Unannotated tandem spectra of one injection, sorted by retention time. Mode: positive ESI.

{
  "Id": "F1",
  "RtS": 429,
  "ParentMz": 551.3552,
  "peakList": [[90.9786, 6], [115.9694, 6], [135.0880, 8], [157.0467, 6], [170.0896, 7], [171.0595, 6], [248.9414, 6], [252.0753, 6], [253.0452, 6], [277.2167, 6], [287.1537, 6], [301.1371, 7], [302.0500, 7], [328.9616, 7], [368.2115, 6], [368.8984, 6], [390.3469, 7], [397.1713, 8], [433.2641, 6], [460.8087, 6], [473.9726, 6], [551.3550, 100]]
}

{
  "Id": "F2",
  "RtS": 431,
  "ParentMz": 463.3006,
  "peakList": [[144.9904, 9], [171.0664, 7], [251.1669, 8], [261.1475, 6], [297.8940, 6], [321.2051, 8], [321.9751, 7], [324.0331, 7], [326.8878, 7], [327.1790, 11], [338.1652, 7], [357.1712, 9], [373.7902, 8], [390.8220, 6], [393.0023, 6], [393.1934, 8], [413.3624, 6], [418.8165, 6], [419.1624, 7], [436.4393, 6], [451.2312, 6], [463.3019, 100]]
}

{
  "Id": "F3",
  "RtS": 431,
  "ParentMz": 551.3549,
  "peakList": [[128.0471, 8], [133.0943, 8], [171.0683, 9], [212.9163, 8], [261.1443, 8], [290.8880, 8], [301.1379, 20], [323.2505, 11], [332.3812, 8], [345.1754, 10], [357.2242, 8], [375.2423, 14], [382.8069, 8], [423.0134, 9], [429.1028, 9], [429.3169, 8], [466.7077, 8], [469.1115, 8], [511.2448, 8], [519.0098, 12], [549.3521, 8], [551.3547, 100]]
}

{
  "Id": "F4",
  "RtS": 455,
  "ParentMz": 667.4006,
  "peakList": [[130.0435, 7], [175.0303, 7], [191.0289, 8], [201.0879, 8], [323.2466, 7], [327.2285, 10], [335.2072, 13], [368.9176, 9], [369.0932, 8], [375.0830, 10], [415.9049, 8], [420.7924, 8], [430.8633, 8], [438.2315, 9], [458.8521, 7], [498.8567, 8], [510.7823, 8], [522.0764, 9], [551.1597, 8], [554.9044, 7], [582.2971, 9], [667.4035, 100]]
}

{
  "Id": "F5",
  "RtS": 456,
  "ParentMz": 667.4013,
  "peakList": [[91.0792, 7], [161.0177, 9], [191.0866, 7], [229.0944, 8], [301.0523, 7], [332.8746, 7], [335.1562, 8], [341.8973, 9], [348.9579, 8], [387.2267, 7], [394.0240, 10], [436.8177, 9], [447.1615, 9], [462.8893, 8], [472.2647, 8], [481.2760, 10], [481.9915, 8], [505.2755, 7], [548.7960, 7], [558.0089, 7], [664.4565, 10], [667.3990, 100]]
}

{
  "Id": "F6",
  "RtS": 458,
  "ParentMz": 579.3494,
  "peakList": [[169.0438, 6], [181.0568, 7], [216.0200, 7], [243.0867, 7], [278.2198, 9], [278.8867, 7], [301.1390, 12], [311.1455, 7], [315.1632, 7], [321.8863, 7], [325.2063, 7], [342.8464, 7], [345.2653, 7], [352.9055, 8], [366.9348, 9], [406.1557, 7], [462.8894, 6], [466.4076, 7], [531.3976, 7], [540.1312, 6], [565.8411, 6], [579.3506, 100]]
}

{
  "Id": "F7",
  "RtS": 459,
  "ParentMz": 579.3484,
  "peakList": [[111.0454, 8], [228.0994, 7], [236.1985, 8], [248.0858, 7], [262.9014, 7], [301.1432, 15], [302.1400, 7], [321.9289, 8], [322.2679, 7], [328.9255, 7], [334.1270, 7], [343.2217, 8], [351.3832, 7], [396.8464, 7], [439.8225, 8], [449.9149, 11], [470.9823, 7], [476.2735, 8], [480.8528, 8], [491.3104, 9], [576.4140, 8], [579.3492, 100]]
}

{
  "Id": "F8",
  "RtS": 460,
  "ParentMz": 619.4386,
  "peakList": [[80.9488, 11], [95.0855, 12], [206.8541, 13], [247.9387, 13], [288.9218, 12], [331.9613, 15], [351.0219, 13], [351.9587, 22], [362.2618, 13], [391.9886, 14], [393.9740, 30], [398.9720, 12], [413.9807, 37], [455.9881, 26], [456.0414, 12], [475.9931, 18], [477.9874, 34], [538.3028, 14], [540.0078, 99], [541.0057, 14], [558.0214, 25], [619.4388, 100]]
}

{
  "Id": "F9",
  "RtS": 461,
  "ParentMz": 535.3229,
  "peakList": [[90.9823, 7], [199.0535, 7], [216.9907, 7], [230.0880, 6], [240.9206, 6], [251.0564, 6], [266.0727, 7], [267.1599, 18], [268.1683, 7], [278.2358, 8], [285.1764, 10], [286.1772, 7], [297.9246, 6], [300.8346, 6], [303.1822, 39], [304.1798, 10], [321.1951, 6], [322.3852, 6], [343.4165, 8], [426.9883, 10], [532.3896, 10], [535.3235, 100]]
}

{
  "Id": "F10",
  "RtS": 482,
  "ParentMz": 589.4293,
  "peakList": [[120.9870, 5], [165.0867, 6], [210.0341, 8], [259.1563, 7], [261.1797, 6], [289.1378, 6], [301.1328, 5], [307.1918, 4], [308.9050, 5], [311.2293, 5], [311.2539, 6], [322.8676, 9], [327.2222, 6], [352.8193, 4], [361.0670, 4], [363.8298, 4], [396.0902, 4], [420.8777, 5], [427.3010, 5], [519.1956, 7], [523.1485, 5], [589.4260, 100]]
}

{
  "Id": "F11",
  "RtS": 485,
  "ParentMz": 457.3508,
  "peakList": [[84.9608, 6], [117.0895, 5], [118.9988, 6], [150.9730, 5], [172.1308, 6], [184.9859, 5], [193.9385, 5], [296.8656, 5], [299.2027, 6], [321.2453, 5], [329.9502, 6], [330.3836, 5], [331.2261, 7], [337.1753, 5], [354.8311, 5], [389.8794, 6], [393.8304, 6], [399.1585, 5], [417.2030, 5], [423.0584, 5], [455.2325, 6], [457.3486, 100]]
}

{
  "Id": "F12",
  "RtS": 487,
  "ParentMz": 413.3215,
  "peakList": [[105.0676, 8], [118.9706, 7], [119.0834, 13], [121.9905, 9], [144.9808, 8], [149.9828, 10], [158.0122, 8], [180.9523, 8], [183.9004, 9], [191.0974, 8], [194.9364, 9], [233.0164, 9], [250.0716, 7], [256.1503, 8], [261.0928, 8], [300.8830, 7], [313.2068, 15], [343.2198, 9], [357.2349, 9], [389.2122, 7], [410.4614, 9], [413.3224, 100]]
}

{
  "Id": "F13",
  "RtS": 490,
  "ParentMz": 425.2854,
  "peakList": [[90.9767, 15], [110.0525, 18], [121.0613, 16], [124.0853, 12], [155.0649, 13], [188.9080, 20], [215.0217, 15], [223.9361, 13], [225.0889, 14], [232.1736, 14], [233.1561, 15], [288.9249, 16], [324.3159, 12], [341.2357, 13], [342.8398, 17], [350.1172, 12], [360.8517, 18], [391.6596, 16], [406.9891, 13], [423.1320, 17], [423.2567, 16], [425.2878, 100]]
}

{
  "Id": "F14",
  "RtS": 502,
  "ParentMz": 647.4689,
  "peakList": [[167.9935, 11], [175.0330, 12], [241.0229, 15], [251.9933, 16], [266.0343, 12], [283.1457, 11], [301.1490, 12], [301.2067, 36], [303.2086, 16], [311.1666, 14], [321.2337, 18], [327.2264, 17], [329.1752, 26], [333.2701, 12], [339.2156, 20], [347.1931, 12], [354.0792, 11], [367.2052, 15], [369.1593, 13], [443.1435, 12], [586.4783, 12], [647.4704, 100]]
}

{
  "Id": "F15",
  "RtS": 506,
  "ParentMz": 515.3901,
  "peakList": [[147.0491, 13], [169.0851, 11], [175.0314, 10], [185.0454, 14], [209.1937, 12], [232.9802, 12], [256.2619, 10], [257.1059, 13], [257.2446, 11], [273.2318, 10], [297.1397, 11], [313.0227, 11], [313.2001, 11], [331.9321, 11], [339.2044, 11], [381.1985, 10], [403.2081, 10], [421.8164, 11], [468.1693, 11], [512.5029, 13], [513.1797, 24], [515.3939, 100]]
}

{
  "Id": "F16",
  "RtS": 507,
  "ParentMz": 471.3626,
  "peakList": [[160.8865, 7], [180.9150, 8], [184.9724, 6], [193.0426, 6], [197.0126, 8], [203.0660, 7], [218.9369, 8], [233.0773, 7], [248.1453, 7], [248.9476, 7], [283.0385, 7], [291.2307, 6], [298.9553, 10], [322.2464, 11], [341.3423, 7], [357.3296, 7], [376.8136, 6], [377.2536, 6], [429.2883, 6], [451.3370, 6], [468.3155, 7], [471.3654, 100]]
}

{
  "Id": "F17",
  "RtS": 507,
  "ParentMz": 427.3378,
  "peakList": [[121.0263, 7], [123.1195, 8], [128.9508, 6], [134.9747, 6], [199.1108, 6], [207.1343, 7], [220.9327, 5], [249.0291, 9], [253.0482, 6], [257.9001, 5], [291.1356, 5], [297.2253, 6], [298.1205, 5], [324.3194, 8], [334.0759, 5], [353.3273, 6], [357.1941, 6], [381.1362, 7], [382.9897, 6], [416.8498, 7], [425.3497, 6], [427.3371, 100]]
}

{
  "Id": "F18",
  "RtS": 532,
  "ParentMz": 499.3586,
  "peakList": [[158.9629, 26], [162.0510, 10], [184.8903, 16], [201.9230, 11], [222.0303, 11], [224.1533, 12], [226.9491, 14], [226.9868, 14], [234.1893, 10], [257.2684, 10], [294.9377, 10], [300.8821, 17], [301.2128, 12], [302.8692, 11], [307.0594, 10], [322.8676, 19], [324.8817, 11], [327.2294, 10], [368.8715, 10], [406.1753, 12], [497.3212, 10], [499.3625, 100]]
}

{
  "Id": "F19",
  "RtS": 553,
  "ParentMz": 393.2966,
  "peakList": [[121.0262, 8], [122.0343, 8], [127.0367, 8], [128.9912, 9], [133.0689, 12], [149.0218, 100], [150.0260, 23], [157.0613, 8], [164.1096, 8], [165.0583, 10], [184.8843, 9], [191.1027, 9], [214.0256, 9], [224.1411, 8], [265.1298, 8], [281.0815, 8], [295.1686, 9], [323.1244, 8], [327.2146, 8], [337.1748, 13], [349.2199, 9], [393.2945, 30]]
}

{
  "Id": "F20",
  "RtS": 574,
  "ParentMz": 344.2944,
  "peakList": [[100.0949, 12], [107.0536, 12], [107.0824, 8], [123.1175, 10], [137.0918, 9], [147.1096, 9], [148.0708, 10], [160.9977, 11], [175.0304, 11], [184.8861, 11], [203.0747, 10], [205.0455, 9], [244.1751, 11], [277.9647, 9], [283.2863, 10], [294.8724, 11], [299.1791, 9], [300.2118, 9], [314.2532, 11], [329.2654, 15], [330.2649, 9], [344.2932, 100]]
}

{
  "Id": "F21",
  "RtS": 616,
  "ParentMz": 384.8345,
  "peakList": [[82.9446, 96], [94.0648, 96], [128.1081, 80], [149.1347, 76], [172.1285, 70], [175.0567, 86], [181.0917, 99], [191.1198, 81], [213.0559, 77], [241.0909, 76], [253.1593, 89], [300.1599, 83], [303.8148, 93], [309.1815, 73], [314.2532, 69], [315.2024, 93], [315.8128, 81], [316.1909, 100], [356.2785, 93], [370.3779, 81], [371.3119, 79], [383.2762, 83]]
}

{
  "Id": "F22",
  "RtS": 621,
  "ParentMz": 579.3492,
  "peakList": [[90.9755, 10], [119.0921, 11], [137.0172, 12], [139.0356, 13], [148.9622, 13], [196.0985, 9], [211.0351, 9], [249.0323, 10], [259.0892, 12], [269.0321, 10], [277.0338, 11], [297.1671, 11], [327.2188, 15], [342.9824, 12], [345.1913, 12], [369.1848, 10], [373.2296, 14], [423.2017, 10], [464.3745, 10], [495.2665, 10], [508.1751, 12], [579.3491, 100]]
}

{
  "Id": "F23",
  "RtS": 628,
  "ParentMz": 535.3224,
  "peakList": [[155.0280, 10], [158.9610, 12], [163.0000, 43], [163.0397, 11], [183.0526, 10], [203.0351, 13], [217.0030, 11], [230.9790, 11], [254.1028, 13], [315.8447, 12], [331.1362, 10], [343.2180, 12], [363.7887, 10], [369.1241, 9], [386.8595, 10], [408.7753, 10], [437.1297, 10], [453.3756, 11], [467.2627, 10], [495.5503, 11], [533.3796, 15], [535.3265, 100]]
}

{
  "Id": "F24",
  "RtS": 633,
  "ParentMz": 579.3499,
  "peakList": [[90.9786, 19], [148.9816, 10], [175.0277, 17], [185.8847, 11], [208.1800, 11], [223.0002, 10], [246.1047, 16], [247.0912, 10], [255.0576, 11], [317.2025, 11], [327.0139, 12], [327.2247, 19], [341.2029, 12], [343.2188, 14], [347.1406, 11], [354.8388, 14], [373.2295, 13], [374.2410, 13], [376.1155, 10], [400.2875, 13], [440.1104, 11], [579.3464, 100]]
}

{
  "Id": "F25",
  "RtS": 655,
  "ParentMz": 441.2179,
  "peakList": [[58.0269, 10], [162.9989, 10], [175.0618, 12], [182.9636, 11], [199.0717, 13], [207.0257, 23], [214.0783, 11], [229.0492, 11], [235.0420, 11], [239.0284, 12], [315.1875, 12], [322.1394, 12], [325.2009, 11], [327.2227, 100], [327.2583, 13], [328.2208, 26], [345.2208, 12], [355.2133, 14], [373.2388, 13], [385.1834, 11], [405.4226, 13], [438.4996, 11]]
}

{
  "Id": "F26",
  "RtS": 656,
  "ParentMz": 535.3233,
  "peakList": [[90.9786, 15], [110.0609, 18], [135.0017, 25], [162.9945, 23], [184.9940, 12], [213.1137, 12], [218.9310, 12], [219.0722, 11], [233.0014, 11], [284.3108, 15], [287.1941, 11], [299.1065, 12], [301.2111, 24], [318.7977, 11], [339.1934, 13], [343.2180, 18], [344.1837, 11], [401.2823, 11], [469.0601, 12], [533.3260, 16], [533.4661, 14], [535.3239, 100]]
}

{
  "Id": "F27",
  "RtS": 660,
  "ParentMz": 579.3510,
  "peakList": [[111.0499, 7], [135.0790, 8], [196.0142, 8], [231.1214, 6], [261.0840, 9], [273.1865, 6], [280.1536, 6], [289.2773, 8], [311.0059, 7], [316.1490, 8], [327.2223, 12], [332.0851, 10], [333.1292, 6], [346.8821, 8], [353.2424, 6], [373.2320, 10], [398.0840, 6], [553.0854, 8], [567.8869, 8], [576.3030, 6], [577.4944, 9], [579.3509, 100]]
}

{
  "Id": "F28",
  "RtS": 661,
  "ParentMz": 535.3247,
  "peakList": [[90.9763, 17], [140.9831, 11], [155.0356, 11], [156.9773, 9], [165.1127, 11], [170.9025, 9], [174.9386, 12], [205.0430, 11], [207.1149, 9], [226.9515, 10], [233.1204, 10], [247.0980, 13], [301.2202, 13], [335.0442, 9], [343.2255, 16], [367.2821, 9], [426.7846, 10], [431.2977, 10], [467.2409, 10], [469.2766, 10], [493.0272, 9], [535.3262, 100]]
}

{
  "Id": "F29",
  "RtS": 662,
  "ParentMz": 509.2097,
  "peakList": [[90.9778, 16], [133.9794, 12], [137.0991, 12], [175.0257, 10], [198.9939, 11], [202.0172, 14], [206.9921, 11], [237.0067, 11], [255.0614, 11], [277.1507, 11], [313.0184, 11], [319.1220, 11], [325.2129, 12], [327.2252, 100], [328.2309, 27], [340.1070, 11], [343.2195, 20], [373.2340, 49], [374.2334, 17], [386.1062, 14], [407.1753, 10], [443.2559, 12]]
}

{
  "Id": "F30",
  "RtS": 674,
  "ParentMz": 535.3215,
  "peakList": [[116.9928, 9], [135.0029, 11], [135.9906, 9], [158.9683, 10], [162.9967, 19], [172.0448, 11], [183.0605, 12], [220.8678, 12], [232.0102, 10], [287.1571, 10], [301.2041, 19], [315.2510, 12], [333.1103, 12], [336.8068, 9], [353.1855, 9], [363.7807, 12], [393.1405, 9], [410.0712, 11], [447.2287, 12], [489.2152, 9], [533.3422, 13], [535.3211, 100]]
}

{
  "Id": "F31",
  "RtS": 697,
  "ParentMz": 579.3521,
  "peakList": [[90.9763, 13], [130.0667, 15], [159.0016, 10], [162.9971, 13], [174.9968, 12], [201.0520, 10], [214.0734, 12], [231.0976, 10], [278.1280, 10], [279.0006, 10], [287.1313, 11], [327.2267, 40], [329.2537, 12], [330.2442, 12], [331.1263, 13], [341.2107, 12], [373.2426, 10], [374.2276, 13], [374.2649, 13], [446.2599, 10], [577.3417, 10], [579.3507, 100]]
}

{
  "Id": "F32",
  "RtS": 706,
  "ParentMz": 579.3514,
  "peakList": [[150.0956, 9], [158.9633, 14], [178.9052, 9], [197.0832, 9], [203.0669, 11], [221.0017, 9], [230.2492, 9], [246.1038, 8], [262.8993, 10], [273.0843, 9], [300.1332, 8], [305.1687, 9], [327.2281, 11], [359.1183, 10], [374.2355, 10], [378.0742, 9], [386.9897, 10], [420.8185, 9], [486.1792, 8], [533.2618, 8], [575.8889, 8], [579.3467, 100]]
}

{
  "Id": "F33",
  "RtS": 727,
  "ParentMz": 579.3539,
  "peakList": [[111.0018, 15], [158.9675, 11], [175.0230, 11], [198.9995, 11], [226.9638, 11], [228.0943, 11], [234.0778, 13], [255.0618, 11], [277.0878, 11], [327.2319, 19], [328.2336, 20], [346.2312, 11], [347.1974, 13], [370.2221, 12], [373.2319, 19], [432.2029, 12], [444.1541, 17], [444.3175, 12], [507.2722, 11], [513.1816, 11], [577.4402, 11], [579.3548, 100]]
}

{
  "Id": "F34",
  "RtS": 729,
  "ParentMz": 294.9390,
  "peakList": [[75.9007, 10], [76.9365, 12], [90.9810, 12], [93.0690, 14], [115.9649, 100], [116.9689, 10], [117.9604, 43], [118.9581, 10], [123.0429, 11], [135.9656, 20], [143.8753, 10], [148.9628, 11], [149.0234, 12], [157.1071, 12], [158.9656, 23], [161.0561, 11], [165.1180, 11], [172.1107, 11], [211.9455, 11], [219.1113, 10], [229.9544, 15], [280.1306, 11]]
}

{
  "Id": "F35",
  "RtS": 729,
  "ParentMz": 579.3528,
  "peakList": [[107.9650, 12], [137.0549, 12], [205.0518, 12], [225.0243, 11], [239.9940, 9], [248.9952, 11], [277.1044, 10], [287.1514, 11], [325.2380, 9], [327.2253, 32], [329.2524, 11], [339.1435, 12], [373.2281, 21], [381.1845, 10], [413.1582, 11], [413.1865, 9], [421.0631, 14], [441.2215, 10], [444.1461, 10], [445.1148, 9], [477.9645, 13], [579.3531, 100]]
}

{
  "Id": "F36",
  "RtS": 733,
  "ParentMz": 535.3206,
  "peakList": [[162.9953, 16], [163.9134, 11], [169.0484, 11], [195.0332, 12], [200.9746, 11], [226.9833, 11], [234.0660, 15], [238.2126, 11], [295.9442, 11], [301.2147, 14], [301.8073, 10], [302.2066, 11], [353.1173, 11], [354.9839, 10], [355.1824, 12], [399.1734, 11], [399.2740, 13], [424.8052, 11], [427.3946, 12], [466.2516, 12], [489.2798, 11], [535.3215, 100]]
}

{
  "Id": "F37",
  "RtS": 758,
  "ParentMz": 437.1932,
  "peakList": [[90.9785, 12], [102.0736, 11], [109.0996, 12], [113.0974, 12], [119.0055, 13], [124.9928, 11], [128.9599, 10], [158.9644, 11], [162.9978, 12], [169.0516, 13], [184.8887, 20], [188.9820, 9], [272.0864, 10], [303.0736, 10], [303.1152, 19], [325.2037, 15], [327.2261, 43], [350.2292, 9], [366.2763, 9], [373.2373, 15], [435.2137, 11], [437.1897, 100]]
}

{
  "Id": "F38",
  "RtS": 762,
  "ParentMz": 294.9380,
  "peakList": [[108.0635, 9], [109.0993, 11], [115.9633, 100], [117.9593, 58], [118.9650, 10], [119.9560, 30], [130.9584, 9], [133.9279, 9], [133.9752, 18], [134.9837, 10], [151.1169, 10], [158.0944, 10], [158.9608, 38], [172.0862, 10], [185.9629, 11], [213.9382, 10], [216.7680, 9], [224.9990, 9], [229.9571, 25], [254.1336, 11], [254.2794, 16], [255.1392, 16]]
}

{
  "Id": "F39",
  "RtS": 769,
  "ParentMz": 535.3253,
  "peakList": [[91.9809, 14], [153.9978, 9], [158.9637, 16], [162.9989, 18], [196.0266, 10], [233.0749, 16], [239.1075, 10], [246.8918, 11], [255.0690, 9], [272.1493, 10], [281.9333, 10], [315.1848, 10], [342.2216, 9], [351.2314, 9], [367.0917, 9], [378.1394, 11], [397.2833, 10], [411.0954, 11], [493.2790, 11], [508.9700, 10], [533.3779, 12], [535.3257, 100]]
}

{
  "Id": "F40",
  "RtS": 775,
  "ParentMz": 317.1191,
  "peakList": [[123.1127, 11], [133.9329, 18], [135.9301, 10], [136.9332, 10], [137.0565, 13], [150.9581, 12], [151.9416, 11], [170.0685, 11], [185.0911, 11], [185.1344, 10], [203.1365, 11], [230.0910, 12], [234.1799, 10], [243.1752, 10], [247.0907, 12], [269.1879, 10], [279.0820, 10], [290.1490, 12], [291.1285, 11], [315.1546, 10], [315.1823, 29], [317.1183, 100]]
}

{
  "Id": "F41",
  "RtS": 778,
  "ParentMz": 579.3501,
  "peakList": [[91.0545, 5], [116.9928, 5], [163.9138, 6], [165.0995, 5], [181.0968, 6], [183.0577, 7], [222.0037, 6], [230.9304, 7], [233.0814, 6], [255.0476, 7], [299.1993, 6], [307.1222, 5], [311.1102, 7], [327.2314, 15], [328.2413, 6], [345.2007, 6], [352.2296, 6], [373.2295, 9], [447.0802, 5], [493.2403, 7], [577.3089, 5], [579.3483, 100]]
}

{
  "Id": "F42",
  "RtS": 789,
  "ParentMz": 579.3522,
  "peakList": [[175.0309, 9], [206.9836, 9], [217.0944, 9], [243.0960, 8], [255.0581, 15], [278.1843, 14], [283.0496, 9], [327.2234, 19], [344.8861, 9], [347.8423, 8], [373.2293, 18], [374.2494, 12], [431.2859, 11], [443.1701, 11], [445.2609, 9], [445.9029, 8], [459.1349, 9], [515.0614, 11], [576.3994, 8], [576.9149, 9], [577.3973, 8], [579.3518, 100]]
}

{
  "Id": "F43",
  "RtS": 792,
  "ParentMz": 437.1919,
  "peakList": [[131.9454, 10], [135.0033, 9], [141.9993, 9], [158.9931, 8], [161.0174, 9], [166.0790, 8], [189.0062, 10], [213.0959, 9], [232.1037, 9], [233.0769, 9], [260.7907, 12], [283.0246, 10], [303.1143, 9], [305.0280, 9], [325.2126, 14], [327.2236, 10], [352.8076, 9], [377.2375, 11], [419.3980, 8], [435.1953, 9], [435.3218, 12], [437.1928, 100]]
}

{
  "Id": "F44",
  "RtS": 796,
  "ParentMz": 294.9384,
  "peakList": [[90.9778, 18], [107.0597, 8], [115.9641, 100], [116.9704, 11], [117.9600, 52], [119.9576, 15], [126.9607, 7], [133.9741, 8], [135.9681, 11], [136.9776, 8], [158.9622, 33], [160.9823, 7], [166.0793, 7], [172.0865, 8], [179.0029, 7], [208.1111, 8], [213.9503, 8], [229.9551, 12], [239.0946, 7], [247.9716, 7], [254.2846, 9], [278.1135, 8]]
}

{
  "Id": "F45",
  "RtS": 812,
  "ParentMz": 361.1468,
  "peakList": [[90.9750, 19], [94.0379, 11], [107.0476, 11], [132.9892, 11], [135.0073, 11], [158.9713, 10], [158.9954, 13], [165.1305, 15], [168.1071, 12], [204.1756, 12], [206.0033, 13], [206.9889, 13], [215.0426, 10], [226.9514, 13], [251.1234, 14], [263.1082, 14], [291.1600, 10], [291.1906, 10], [295.1253, 12], [321.1916, 13], [359.3208, 11], [361.1464, 100]]
}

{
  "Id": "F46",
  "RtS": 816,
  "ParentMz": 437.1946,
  "peakList": [[116.9824, 11], [135.0065, 11], [158.9624, 13], [162.9639, 11], [175.1097, 10], [178.9848, 12], [184.9730, 12], [201.1364, 14], [233.1205, 12], [249.0018, 11], [271.0719, 13], [325.2102, 11], [326.1957, 11], [327.2307, 12], [339.1835, 13], [347.2238, 13], [365.0760, 11], [373.2295, 18], [391.1576, 11], [405.2798, 11], [430.4933, 11], [437.1945, 100]]
}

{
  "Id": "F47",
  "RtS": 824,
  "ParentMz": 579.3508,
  "peakList": [[208.0285, 11], [213.0127, 15], [221.0072, 10], [237.0034, 10], [248.9859, 10], [283.0962, 11], [291.0958, 9], [316.1949, 9], [317.1360, 11], [327.2289, 14], [337.0814, 12], [343.2225, 9], [360.1734, 9], [373.1228, 14], [373.2295, 9], [395.1661, 10], [443.1462, 16], [482.8003, 10], [509.1494, 9], [577.2723, 15], [577.3260, 9], [579.3493, 100]]
}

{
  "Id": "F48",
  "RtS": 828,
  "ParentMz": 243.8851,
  "peakList": [[98.9591, 12], [99.9702, 15], [100.1144, 18], [115.9748, 10], [116.9699, 14], [124.0894, 10], [130.1603, 22], [142.1593, 66], [142.9876, 11], [143.1620, 16], [145.0704, 11], [146.9658, 9], [148.0861, 8], [160.0892, 8], [172.1085, 9], [179.9789, 8], [183.0105, 10], [184.2067, 19], [186.2239, 41], [217.1096, 12], [220.8690, 10], [242.2854, 100]]
}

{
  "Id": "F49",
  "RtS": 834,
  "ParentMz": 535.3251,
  "peakList": [[124.0857, 12], [129.9894, 12], [132.9823, 13], [155.0356, 13], [158.9637, 17], [163.0019, 10], [217.9208, 13], [227.1162, 10], [233.0808, 12], [255.0736, 10], [258.0349, 14], [283.1361, 12], [299.1209, 10], [301.2144, 13], [343.2409, 13], [399.7992, 11], [401.1866, 10], [468.1359, 12], [471.7948, 12], [492.3519, 11], [533.3729, 12], [535.3237, 100]]
}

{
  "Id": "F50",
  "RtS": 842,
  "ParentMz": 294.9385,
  "peakList": [[90.9768, 46], [91.0527, 8], [107.0608, 17], [124.0866, 13], [131.0592, 29], [145.0759, 12], [149.0983, 8], [157.0662, 8], [158.9626, 39], [172.0880, 100], [173.0882, 20], [195.0728, 8], [209.0531, 9], [213.1122, 66], [214.1015, 15], [237.1116, 8], [253.9507, 12], [254.1409, 46], [255.1302, 12], [255.2908, 15], [280.1532, 10], [293.1917, 13]]
}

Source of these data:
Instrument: maXis
Sample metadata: method: C18 reverse phase, positive ESI LC-MS/MS; run type: blank
Tags: Metabolomics
